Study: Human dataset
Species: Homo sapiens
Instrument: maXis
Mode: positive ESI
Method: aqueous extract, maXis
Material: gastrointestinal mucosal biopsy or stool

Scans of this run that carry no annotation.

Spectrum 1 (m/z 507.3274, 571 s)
#Product m/z;rel. int.
507.327;100
142.059;7
421.217;6
189.061;5
362.932;4
168.005;4
371.154;4
296.137;4
232.159;4
154.954;4
208.034;4
251.091;4
439.147;4
201.087;4
373.163;4
111.077;4
381.298;4
496.332;4
311.997;3
379.085;3
382.350;3
400.789;3

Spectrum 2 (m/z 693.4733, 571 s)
#Product m/z;rel. int.
693.476;100
184.072;11
391.425;8
188.097;8
110.074;7
377.256;7
367.064;7
138.978;7
301.134;7
535.795;7
593.302;7
103.055;7
181.191;7
235.106;7
514.253;7
602.021;7
386.173;7
511.687;7
309.198;6
314.121;6
658.001;6
129.101;6

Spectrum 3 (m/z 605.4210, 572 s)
#Product m/z;rel. int.
605.420;100
301.141;6
184.072;5
331.223;4
110.072;4
149.029;4
511.201;4
241.937;3
386.282;3
272.040;3
382.914;3
326.738;3
292.243;3
322.869;3
127.159;3
347.861;3
377.241;3
181.049;3
367.212;3
405.879;3
400.681;3
339.284;3

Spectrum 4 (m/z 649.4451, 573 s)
#Product m/z;rel. int.
649.446;100
184.073;78
185.071;18
375.253;11
316.171;7
509.372;7
301.146;7
336.135;7
624.793;6
310.163;6
323.258;6
449.008;6
166.099;6
193.089;6
292.886;5
342.249;5
435.444;5
443.855;5
200.036;5
227.141;5
463.096;5
409.133;5

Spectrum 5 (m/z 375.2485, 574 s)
#Product m/z;rel. int.
375.248;100
355.196;13
105.093;10
269.156;9
96.092;9
126.099;9
177.043;8
277.347;8
339.152;8
314.213;8
332.954;7
162.051;7
238.910;7
331.053;7
149.021;7
170.148;7
358.207;7
165.165;7
211.044;7
214.905;7
262.090;7
289.132;7

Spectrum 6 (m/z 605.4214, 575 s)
#Product m/z;rel. int.
605.421;100
301.141;15
184.074;10
341.161;7
158.971;7
254.951;7
313.843;7
358.128;7
377.395;6
433.132;6
136.083;6
295.224;6
495.231;6
390.914;6
423.187;6
263.031;6
343.327;6
283.991;6
327.230;6
542.900;6
256.012;6
304.181;6

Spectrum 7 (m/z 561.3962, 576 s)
#Product m/z;rel. int.
561.395;100
176.063;5
279.224;4
302.139;4
266.936;4
319.108;4
398.992;4
248.176;4
367.106;4
378.926;4
379.964;4
383.190;4
173.085;4
184.077;4
270.903;4
483.179;4
164.920;3
293.304;3
422.223;3
146.911;3
159.089;3
234.217;3

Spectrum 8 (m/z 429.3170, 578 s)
#Product m/z;rel. int.
429.316;100
322.208;3
337.180;3
281.751;2
362.186;2
87.052;2
362.092;2
424.976;2
313.216;2
316.037;2
383.186;2
159.154;2
240.116;2
150.040;2
339.215;2
423.809;2
353.146;2
112.998;2
133.060;2
170.026;2
184.994;2
324.216;2

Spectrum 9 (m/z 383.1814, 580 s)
#Product m/z;rel. int.
383.182;100
142.936;64
339.219;57
345.230;53
321.205;45
329.200;45
301.162;42
265.720;41
345.951;41
283.152;38
144.077;37
321.798;37
229.035;36
238.084;35
323.256;35
152.941;34
276.219;34
313.205;34
324.349;33
107.093;32
217.040;32
303.227;31

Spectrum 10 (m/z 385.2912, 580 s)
#Product m/z;rel. int.
385.291;100
339.216;9
321.213;6
324.318;5
142.939;5
145.018;4
184.221;4
237.864;3
172.986;3
195.074;3
137.038;3
347.313;3
167.041;3
160.957;3
227.027;3
156.990;3
292.995;3
183.114;3
304.022;3
216.130;3
265.943;3
340.240;3

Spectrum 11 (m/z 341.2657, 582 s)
#Product m/z;rel. int.
341.264;100
339.219;15
321.211;12
298.257;10
226.827;8
145.030;7
265.160;7
185.016;7
323.219;7
247.228;7
322.207;7
249.075;6
297.058;6
142.996;6
300.918;6
301.137;6
133.097;6
107.085;6
227.981;6
313.208;6
128.979;5
217.937;5

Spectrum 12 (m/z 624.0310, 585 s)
#Product m/z;rel. int.
622.029;100
540.004;13
477.988;5
558.015;5
393.970;3
475.992;3
455.986;3
624.032;3
413.974;2
331.953;2
541.008;2
415.973;2
351.958;1
457.978;1
269.936;1
478.985;1

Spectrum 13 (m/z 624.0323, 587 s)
#Product m/z;rel. int.
622.029;100
540.004;12
477.988;5
558.015;4
475.992;3
393.970;3
624.033;3
413.977;2
455.986;2
541.008;2
331.952;2
415.972;2
351.959;2
289.942;1

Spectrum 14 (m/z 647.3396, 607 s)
#Product m/z;rel. int.
184.072;100
647.339;25
110.128;7
485.366;7
412.202;6
159.094;6
324.254;6
125.001;5
302.143;5
384.199;5
230.943;5
302.243;5
457.926;5
277.019;5
644.014;5
177.046;5
459.195;5
645.234;5
284.916;5
374.093;5
512.564;5
221.059;5

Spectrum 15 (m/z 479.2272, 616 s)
#Product m/z;rel. int.
479.227;100
142.938;4
329.203;4
169.001;4
154.937;3
232.073;3
247.084;3
299.189;3
156.017;3
221.053;3
243.036;3
409.306;3
217.055;3
350.826;3
143.088;3
243.097;3
159.064;3
426.222;3
159.001;3
356.838;3
359.193;3
409.125;3

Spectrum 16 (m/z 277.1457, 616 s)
#Product m/z;rel. int.
149.023;100
121.029;16
128.066;13
201.083;13
148.973;12
103.051;12
277.142;11
107.087;11
163.113;10
254.126;10
137.059;10
150.028;10
202.031;10
101.043;10
135.111;10
180.109;10
233.132;10
254.893;10
260.141;10
150.945;9
185.102;9
196.925;9

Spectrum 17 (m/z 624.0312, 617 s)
#Product m/z;rel. int.
622.028;100
540.005;15
477.988;7
558.014;5
475.993;4
393.970;4
455.985;3
413.975;2
415.971;2
624.033;2
541.009;2
331.953;2
351.960;2
289.943;2
457.982;1
395.963;1

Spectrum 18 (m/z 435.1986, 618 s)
#Product m/z;rel. int.
435.202;100
169.026;16
113.000;12
129.001;11
133.106;11
174.185;11
230.998;10
322.040;10
292.090;10
109.102;10
180.005;10
356.185;10
167.038;10
287.977;10
141.959;9
114.000;9
156.975;9
272.926;9
185.013;9
337.200;9
161.972;9
358.244;9

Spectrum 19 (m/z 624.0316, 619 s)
#Product m/z;rel. int.
622.029;100
540.005;13
477.988;5
558.014;4
393.970;4
475.992;4
455.985;3
413.976;2
624.032;2
541.008;2
415.972;2
331.953;2
351.959;1
289.941;1
291.938;1
353.956;1

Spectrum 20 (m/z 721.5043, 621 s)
#Product m/z;rel. int.
721.506;100
184.072;14
454.258;10
277.112;9
326.145;9
337.204;9
240.242;9
183.079;9
424.304;8
513.257;8
111.927;8
183.147;8
194.971;8
511.259;8
134.101;8
144.084;8
578.459;8
161.098;8
223.082;8
301.129;8
462.912;7
423.265;7

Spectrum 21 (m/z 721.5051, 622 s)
#Product m/z;rel. int.
721.505;100
184.074;7
410.256;7
242.119;6
607.147;6
597.352;6
185.071;5
160.098;5
111.113;5
335.126;5
352.108;5
133.085;5
315.196;5
202.124;5
359.148;5
265.117;5
141.107;5
195.135;5
315.030;5
366.017;5
647.347;5
418.038;4

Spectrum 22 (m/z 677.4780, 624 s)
#Product m/z;rel. int.
184.072;100
677.482;99
675.420;9
494.384;7
125.003;6
212.064;6
174.120;6
140.841;5
302.253;5
159.119;5
212.128;5
345.212;5
336.157;5
187.144;5
320.231;5
155.105;5
593.133;5
313.280;4
339.270;4
403.108;4
113.002;4
449.042;4

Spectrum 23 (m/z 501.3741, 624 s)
#Product m/z;rel. int.
501.373;100
273.173;16
421.190;11
273.152;9
172.991;9
302.081;8
193.009;8
115.967;7
140.987;7
421.795;7
367.190;7
377.160;7
227.983;7
401.259;7
231.955;7
384.183;7
459.318;7
169.038;6
275.969;6
284.997;6
248.094;6
175.005;6

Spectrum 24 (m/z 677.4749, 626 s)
#Product m/z;rel. int.
677.477;100
184.072;40
316.256;8
504.138;7
345.038;7
317.888;7
644.271;7
164.939;6
107.973;6
187.112;6
142.946;6
471.229;6
231.088;6
327.230;6
429.187;6
293.019;6
415.107;6
553.006;6
577.198;6
403.128;6
507.111;6
188.010;6

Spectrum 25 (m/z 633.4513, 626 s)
#Product m/z;rel. int.
633.453;100
357.158;8
309.855;5
421.994;5
152.065;4
184.079;4
185.096;4
308.918;4
349.849;4
358.244;4
362.202;4
130.064;4
565.316;4
109.098;4
383.171;4
117.091;4
398.191;4
526.619;4
260.997;4
344.913;4
499.534;4
622.019;4

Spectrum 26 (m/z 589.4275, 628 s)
#Product m/z;rel. int.
589.426;100
411.303;5
307.221;5
299.199;5
587.328;5
319.243;4
523.180;4
182.126;4
228.124;4
244.112;4
473.328;4
305.240;4
144.079;4
475.987;4
304.861;4
417.892;4
533.368;4
548.444;4
587.665;4
121.061;4
400.109;3
424.234;3

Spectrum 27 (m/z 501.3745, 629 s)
#Product m/z;rel. int.
501.372;100
339.789;12
433.186;12
202.031;11
113.970;11
156.002;11
168.036;11
171.027;11
294.033;11
241.118;10
209.085;10
361.007;10
367.281;10
211.101;9
416.179;9
444.181;9
114.969;9
231.935;9
437.828;9
315.189;9
133.083;9
176.003;9

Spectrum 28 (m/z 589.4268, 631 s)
#Product m/z;rel. int.
589.427;100
532.175;8
383.054;7
285.184;7
318.153;7
205.103;6
178.111;6
99.877;6
124.078;6
184.035;6
475.303;6
133.085;6
304.263;6
381.841;6
215.100;6
587.044;6
391.236;5
520.923;5
158.967;5
250.847;5
223.040;5
268.862;5

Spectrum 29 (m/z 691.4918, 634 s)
#Product m/z;rel. int.
691.494;100
184.072;40
125.032;9
348.128;9
420.215;8
503.384;8
181.062;8
392.976;8
185.081;8
255.163;8
507.395;8
641.463;8
320.181;8
332.174;8
185.963;8
426.136;7
476.751;7
112.112;7
186.123;7
333.142;7
437.063;7
167.997;7

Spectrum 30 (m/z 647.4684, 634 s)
#Product m/z;rel. int.
647.466;100
644.004;9
367.185;7
215.062;6
292.117;6
184.078;6
406.267;5
383.790;5
436.165;5
335.152;5
330.745;5
344.219;5
344.304;5
455.794;5
326.276;5
372.100;5
340.152;5
630.869;5
223.147;5
302.143;5
351.239;5
422.778;5

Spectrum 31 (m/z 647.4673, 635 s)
#Product m/z;rel. int.
647.469;100
184.074;5
136.067;4
163.080;4
192.953;4
171.114;4
259.164;4
241.995;4
302.817;4
430.002;4
120.081;3
518.951;3
316.983;3
213.235;3
337.240;3
345.969;3
472.153;3
458.798;3
315.913;3
502.127;3
317.190;3
353.930;3

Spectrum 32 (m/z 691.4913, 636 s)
#Product m/z;rel. int.
184.072;100
691.494;69
602.018;21
188.004;17
533.185;16
367.184;16
603.786;16
603.034;16
366.755;15
503.995;14
279.147;14
440.143;14
533.432;14
304.247;14
484.923;14
677.948;14
282.893;13
368.180;13
327.165;13
98.918;13
143.079;13
157.079;13

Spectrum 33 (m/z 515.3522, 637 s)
#Product m/z;rel. int.
515.353;100
457.345;19
159.023;12
197.012;12
144.074;11
203.035;11
184.030;11
135.123;10
251.903;10
311.905;10
458.358;10
184.887;10
410.029;9
185.010;9
306.825;9
423.234;9
133.933;9
286.838;9
311.182;9
440.214;9
186.880;9
178.169;9

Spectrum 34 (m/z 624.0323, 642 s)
#Product m/z;rel. int.
622.029;100
540.005;12
477.988;5
558.016;5
393.970;3
475.992;3
455.986;3
624.032;3
331.952;2
541.006;2
413.975;2
457.985;2
415.972;2
289.941;1
351.960;1
287.947;1

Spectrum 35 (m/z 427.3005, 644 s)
#Product m/z;rel. int.
427.301;100
198.999;16
185.017;13
172.987;12
339.215;12
216.891;10
174.990;9
189.006;9
170.995;8
258.777;8
159.012;8
179.017;7
280.288;7
112.998;7
195.066;7
240.917;7
255.996;7
354.170;7
205.029;7
324.333;7
232.102;6
373.136;6

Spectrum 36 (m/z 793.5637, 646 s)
#Product m/z;rel. int.
793.563;100
184.072;15
244.093;12
182.163;10
130.106;8
731.918;8
196.108;8
597.906;8
221.174;8
275.153;7
476.248;7
426.198;7
713.961;7
344.950;7
756.892;7
278.129;7
526.322;7
591.082;7
651.703;7
209.174;7
305.243;7
373.236;7

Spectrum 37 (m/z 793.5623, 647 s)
#Product m/z;rel. int.
793.563;100
120.083;8
340.210;7
411.218;7
132.987;7
248.144;7
322.026;6
421.131;6
466.155;6
142.936;6
350.230;6
272.128;6
378.264;6
187.158;5
518.209;5
597.250;5
339.162;5
116.071;5
244.992;5
251.145;5
376.145;5
610.030;5

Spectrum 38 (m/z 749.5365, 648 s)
#Product m/z;rel. int.
749.536;100
184.071;7
166.061;5
136.065;4
232.956;4
211.104;4
129.054;4
159.099;3
644.078;3
507.191;3
710.131;3
126.058;3
143.079;3
174.054;3
302.806;3
253.126;3
275.199;3
485.112;3
572.361;3
473.138;3
485.169;3
644.033;3

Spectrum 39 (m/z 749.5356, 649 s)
#Product m/z;rel. int.
749.537;100
563.238;4
184.070;3
339.180;3
257.246;3
482.222;3
309.215;3
425.205;3
638.014;3
393.106;2
747.428;2
342.183;2
475.524;2
707.489;2
123.132;2
393.965;2
309.082;2
636.684;2
645.477;2
372.802;2
698.988;2
123.081;2

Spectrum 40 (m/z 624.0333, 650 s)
#Product m/z;rel. int.
622.029;100
540.005;11
477.988;6
558.016;5
475.993;4
393.970;3
455.986;2
415.971;2
624.032;2
331.954;2
413.975;2
541.006;1
290.925;1
351.958;1

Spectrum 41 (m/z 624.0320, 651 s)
#Product m/z;rel. int.
622.029;100
540.005;12
477.989;6
558.016;5
475.993;3
624.034;3
393.969;3
455.986;2
413.977;2
415.971;2
331.954;2
541.005;2
351.958;1

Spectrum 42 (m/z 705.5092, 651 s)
#Product m/z;rel. int.
705.509;100
184.072;13
339.288;5
244.062;4
385.142;4
155.013;4
523.540;4
535.317;4
340.287;4
504.803;3
530.732;3
376.326;3
561.537;3
531.864;3
513.095;3
515.213;3
689.325;3
125.036;3
284.074;3
593.961;3
603.816;3
416.219;3

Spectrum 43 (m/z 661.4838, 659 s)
#Product m/z;rel. int.
661.484;100
337.201;2
334.164;2
335.161;2
359.169;1
338.168;1
255.170;1
383.219;1
383.677;1
411.916;1
289.707;1
165.971;1
208.048;1
441.391;1
320.204;1
327.218;1
607.838;1
608.245;1
362.243;1
605.405;1
143.986;1
333.186;1

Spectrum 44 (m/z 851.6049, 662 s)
#Product m/z;rel. int.
851.603;100
133.081;5
816.821;5
497.272;4
460.043;4
429.232;4
129.104;4
385.224;4
177.110;3
255.144;3
189.025;3
263.237;3
409.249;3
185.164;3
471.756;3
181.132;3
691.326;3
427.138;3
620.394;3
275.097;3
289.156;3
297.139;3

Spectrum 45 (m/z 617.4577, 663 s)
#Product m/z;rel. int.
617.457;100
540.005;19
558.018;10
477.993;8
331.955;6
475.991;5
455.984;4
413.970;4
415.971;4
319.190;4
416.948;3
335.170;3
557.158;3
288.933;3
393.970;3
268.931;3
239.054;3
280.002;2
373.962;2
337.162;2
565.278;2
321.237;2

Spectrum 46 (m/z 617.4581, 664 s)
#Product m/z;rel. int.
617.458;100
540.005;20
558.010;5
475.990;5
289.940;4
393.973;4
413.977;4
477.990;3
333.944;3
291.941;3
412.010;2
455.986;2
267.932;2
391.973;2
415.973;2
558.101;2
457.987;2
269.935;2
290.933;2
182.966;2
434.776;2
353.955;2

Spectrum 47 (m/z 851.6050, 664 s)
#Product m/z;rel. int.
851.602;100
133.090;4
500.814;4
244.090;3
189.017;3
172.114;3
169.187;3
120.087;3
481.978;3
491.280;3
129.100;3
136.076;3
156.047;3
544.077;3
313.191;3
240.131;3
833.380;3
137.080;3
188.015;3
188.130;3
401.075;3
475.283;3

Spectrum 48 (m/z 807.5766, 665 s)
#Product m/z;rel. int.
807.579;100
184.076;5
120.078;3
369.261;3
146.988;3
122.075;3
258.166;3
518.861;3
214.229;3
465.117;3
110.059;3
336.766;3
459.723;3
119.081;3
383.147;3
524.268;3
545.125;3
352.186;3
512.154;3
553.328;2
251.040;2
142.941;2

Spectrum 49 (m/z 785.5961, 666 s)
#Product m/z;rel. int.
184.071;100
120.081;19
169.192;18
213.222;18
301.272;16
133.083;15
197.125;15
185.081;13
722.992;12
251.099;11
278.149;11
293.117;11
298.969;11
260.943;11
506.744;11
687.438;11
258.243;10
283.843;10
297.195;10
254.170;10
369.207;10
447.085;10

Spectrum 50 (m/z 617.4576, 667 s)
#Product m/z;rel. int.
617.458;100
540.002;7
477.988;3
558.014;3
393.971;2
475.988;2
413.970;2
455.985;2
331.955;1
247.927;1
337.206;1
415.969;1
333.953;1
414.961;1
290.001;1
270.978;1
184.970;1
287.955;1
290.929;1
445.409;1
371.966;1
494.000;1

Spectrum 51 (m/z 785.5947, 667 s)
#Product m/z;rel. int.
184.073;100
117.089;18
129.098;16
175.133;15
303.301;14
497.271;12
122.089;11
213.221;11
98.984;11
415.287;11
496.960;10
221.140;10
524.149;10
168.044;10
97.104;9
453.191;9
133.090;9
358.263;9
397.279;9
132.074;9
134.089;9
181.060;9

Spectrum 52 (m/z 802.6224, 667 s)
#Product m/z;rel. int.
169.194;100
177.112;98
257.247;93
117.088;56
175.142;44
133.087;40
323.211;38
281.190;38
326.289;38
212.148;33
113.133;33
752.959;33
131.068;32
213.219;32
374.181;32
455.199;32
131.107;31
312.766;31
445.149;31
129.099;30
776.325;30
258.252;29

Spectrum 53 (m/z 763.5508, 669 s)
#Product m/z;rel. int.
763.552;100
184.071;13
178.116;5
645.214;5
185.077;4
202.009;4
719.900;4
431.161;4
488.199;4
533.253;4
358.383;4
427.167;4
224.155;4
276.005;4
478.193;4
499.014;4
525.606;4
582.799;4
677.958;4
201.120;4
330.142;4
708.691;4

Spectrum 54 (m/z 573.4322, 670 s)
#Product m/z;rel. int.
573.430;100
185.134;3
571.472;3
440.252;3
421.251;3
503.696;3
287.027;3
439.739;3
542.765;3
230.910;3
364.919;3
167.028;3
513.113;3
151.074;3
348.714;3
301.145;2
60.955;2
497.231;2
179.118;2
412.888;2
186.967;2
364.167;2

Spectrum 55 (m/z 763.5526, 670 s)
#Product m/z;rel. int.
763.552;100
184.076;3
761.509;2
91.053;2
202.880;2
323.286;2
710.412;2
335.807;2
747.738;2
132.072;2
159.094;2
351.280;2
504.370;2
117.089;2
511.080;2
131.107;2
493.391;2
323.079;2
425.214;2
478.071;2
647.716;2
653.313;2

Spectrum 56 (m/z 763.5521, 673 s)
#Product m/z;rel. int.
763.552;100
185.079;1
82.980;1
305.240;1
680.093;1
136.072;1
397.235;1
577.862;1
179.118;1
341.271;1
497.519;1
745.517;1
258.834;1
561.372;1
761.603;1
401.147;1
614.127;1
199.179;1
294.183;1
505.118;1
662.618;1
761.782;1

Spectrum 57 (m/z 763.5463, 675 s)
#Product m/z;rel. int.
763.547;100
129.129;1
732.865;1
184.073;1
710.174;1
761.040;1
761.706;1
206.147;1
706.861;1
110.069;1
260.174;1
358.168;1
589.711;1
273.236;1
515.318;1
623.155;1
585.903;1
624.962;1
594.752;1
476.244;1
497.258;1
759.552;1

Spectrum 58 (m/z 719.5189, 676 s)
#Product m/z;rel. int.
719.521;100
184.072;4
519.252;3
535.428;2
177.108;2
565.903;2
363.282;2
261.992;2
195.073;2
399.720;2
170.196;2
441.117;2
698.818;2
311.706;2
374.240;2
516.234;2
178.120;2
199.007;2
381.000;2
392.362;2
450.952;2
300.212;2

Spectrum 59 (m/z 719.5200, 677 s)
#Product m/z;rel. int.
719.520;100
184.072;2
213.216;2
577.513;2
120.087;1
264.042;1
622.023;1
158.086;1
184.026;1
191.010;1
356.224;1
630.365;1
287.813;1
182.892;1
135.098;1
161.120;1
712.405;1
284.810;1
290.944;1
358.791;1
618.316;1
694.292;1

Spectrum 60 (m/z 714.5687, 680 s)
#Product m/z;rel. int.
169.194;100
301.273;87
213.220;76
221.136;55
257.248;50
133.085;44
177.112;40
447.367;30
302.279;29
714.564;26
258.251;24
111.119;23
385.169;23
117.090;21
185.202;20
351.231;19
110.078;18
190.904;17
131.070;17
134.105;17
385.268;17
677.301;16

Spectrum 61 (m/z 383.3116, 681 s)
#Product m/z;rel. int.
383.310;100
313.203;12
331.213;9
295.191;9
339.228;7
332.211;6
123.123;6
327.035;6
340.236;5
211.925;5
249.106;5
251.165;5
97.104;5
143.162;5
170.971;5
241.010;5
295.111;5
299.275;5
268.953;4
229.146;4
219.142;4
184.880;4

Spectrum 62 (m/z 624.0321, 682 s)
#Product m/z;rel. int.
622.029;100
540.005;12
477.987;5
558.014;4
393.968;3
475.991;3
455.985;3
624.032;3
413.975;2
415.972;2
331.953;2
541.005;2
351.958;1
457.981;1

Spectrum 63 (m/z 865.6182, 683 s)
#Product m/z;rel. int.
865.618;100
587.405;2
311.210;2
175.903;2
519.259;2
444.809;2
450.204;2
331.215;2
399.290;2
729.435;2
313.165;2
164.923;2
462.211;2
791.753;2
410.291;2
863.194;2
189.006;2
193.047;2
357.086;2
498.148;2
202.028;2
415.275;2
